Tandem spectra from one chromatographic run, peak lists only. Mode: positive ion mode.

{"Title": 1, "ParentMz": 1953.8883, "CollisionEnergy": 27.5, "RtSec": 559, "moz": [184.0739, 502.3333, 198.0890, 780.5577, 146.9818, 575.5040, 598.4952, 185.0773, 504.3467, 478.3329, 597.4905, 1143.3733, 464.3885, 687.3722, 511.8289, 357.8303, 274.2929, 235.0798], "I": [100, 22, 18, 14, 13, 12, 12, 11, 11, 10, 10, 9, 9, 8, 8, 8, 7, 6]}

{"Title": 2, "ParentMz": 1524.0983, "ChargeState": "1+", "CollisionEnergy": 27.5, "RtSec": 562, "moz": [184.0740, 125.0001], "I": [100, 4]}

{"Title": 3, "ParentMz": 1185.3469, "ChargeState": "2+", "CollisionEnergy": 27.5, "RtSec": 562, "moz": [623.5029, 806.5693, 747.4953, 597.4873, 780.5534, 721.4805, 624.5057, 601.5210, 807.5723, 748.4966, 781.5605, 575.5046, 722.4892, 598.4910, 602.5246, 465.2399, 576.5121, 623.6060], "I": [100, 71, 64, 53, 39, 33, 29, 24, 24, 17, 15, 14, 13, 13, 6, 5, 5, 4]}

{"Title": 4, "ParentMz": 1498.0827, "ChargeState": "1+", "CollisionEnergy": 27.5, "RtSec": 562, "moz": [184.0739, 125.0004, 758.5737], "I": [100, 3, 3]}

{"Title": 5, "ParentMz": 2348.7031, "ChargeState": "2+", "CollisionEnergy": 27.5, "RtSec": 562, "moz": [806.5697, 780.5533, 623.5032, 747.4953, 597.4866, 721.4808, 807.5708, 781.5557, 624.5015, 748.5044, 722.4926, 598.4913, 601.5203, 575.5070, 804.5472, 621.4862, 1564.1296, 808.5724], "I": [100, 69, 57, 54, 39, 38, 30, 28, 17, 16, 16, 15, 12, 12, 7, 7, 7, 6]}

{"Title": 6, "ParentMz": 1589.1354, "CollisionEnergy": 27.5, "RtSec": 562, "moz": [146.9822, 623.5007, 184.0735, 597.4838, 647.5056, 621.4868, 747.4937, 806.5796, 648.5107, 624.5109, 780.5557, 601.5228, 622.4944, 721.4858, 771.5004, 745.4777, 598.4921, 575.5051], "I": [100, 87, 55, 54, 53, 45, 37, 37, 29, 25, 24, 23, 22, 19, 18, 18, 17, 15]}

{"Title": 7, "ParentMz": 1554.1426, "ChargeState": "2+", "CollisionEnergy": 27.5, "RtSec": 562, "moz": [780.5497, 597.4846, 806.5717, 721.4823, 747.4944, 623.5057, 781.5594, 758.5760, 722.4778, 598.4939, 807.5756, 784.5861, 785.5944, 575.5043, 624.5093, 502.3331, 748.5012, 576.5085], "I": [100, 70, 61, 51, 46, 46, 42, 34, 33, 32, 29, 28, 24, 23, 22, 20, 14, 13]}

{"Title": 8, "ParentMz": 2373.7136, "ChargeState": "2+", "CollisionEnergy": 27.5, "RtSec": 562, "moz": [806.5696, 623.5034, 747.4969, 780.5546, 807.5739, 597.4896, 748.5005, 721.4841, 624.5092, 781.5601, 804.5582, 856.5879, 830.5627, 647.5013, 1590.1100, 575.4971, 2763.4292, 3299.0896], "I": [100, 68, 61, 56, 50, 30, 27, 27, 22, 22, 14, 13, 13, 11, 10, 10, 10, 10]}

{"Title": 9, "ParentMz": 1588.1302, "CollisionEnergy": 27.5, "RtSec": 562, "moz": [146.9822, 184.0740, 623.5009, 621.4918, 647.5046, 597.4911, 747.4977, 806.5709, 721.4844, 780.5539, 198.0899, 575.5065, 601.5256, 745.4852, 771.5015, 1353.4247, 1073.7117, 625.5241], "I": [100, 78, 68, 56, 55, 47, 45, 39, 36, 25, 20, 18, 17, 16, 16, 13, 13, 13]}

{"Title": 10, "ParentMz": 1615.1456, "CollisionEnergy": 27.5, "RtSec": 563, "moz": [146.9821, 623.5004, 647.5026, 184.0736, 648.5093, 747.4964, 624.5052, 771.4964, 674.5235, 806.5727, 597.4904, 673.5181, 601.5211, 598.4954, 507.6155, 830.5679, 1598.3948, 807.5710], "I": [100, 64, 52, 51, 38, 31, 26, 24, 23, 22, 21, 19, 18, 18, 17, 16, 16, 14]}

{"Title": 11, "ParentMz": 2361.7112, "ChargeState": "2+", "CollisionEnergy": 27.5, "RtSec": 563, "moz": [806.5703, 623.5030, 747.4934, 780.5530, 807.5718, 597.4891, 781.5559, 721.4785, 748.4933, 624.5114, 722.4882, 601.5221, 598.4945, 830.5681, 647.5039, 745.4858, 782.5632, 805.5565], "I": [100, 69, 61, 57, 44, 35, 32, 27, 27, 22, 15, 14, 14, 11, 10, 9, 9, 8]}

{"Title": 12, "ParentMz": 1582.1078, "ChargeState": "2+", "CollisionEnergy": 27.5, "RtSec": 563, "moz": [623.5021, 806.5692, 747.4919, 807.5677, 748.5048, 780.5596, 597.4878, 808.5812, 624.5062, 598.5005, 2655.1484, 2416.4421, 502.3291, 781.5535, 1456.6146, 647.5062, 799.1225, 601.5215], "I": [100, 88, 66, 60, 44, 35, 29, 23, 23, 21, 20, 19, 19, 18, 15, 14, 14, 13]}

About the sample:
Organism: Mus musculus
Acquired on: Thermo Q Exactive Orbitrap
Sample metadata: material: blood plasma; medium: high-fat diet; treatment: vehicle; sample source: Plasma
Title: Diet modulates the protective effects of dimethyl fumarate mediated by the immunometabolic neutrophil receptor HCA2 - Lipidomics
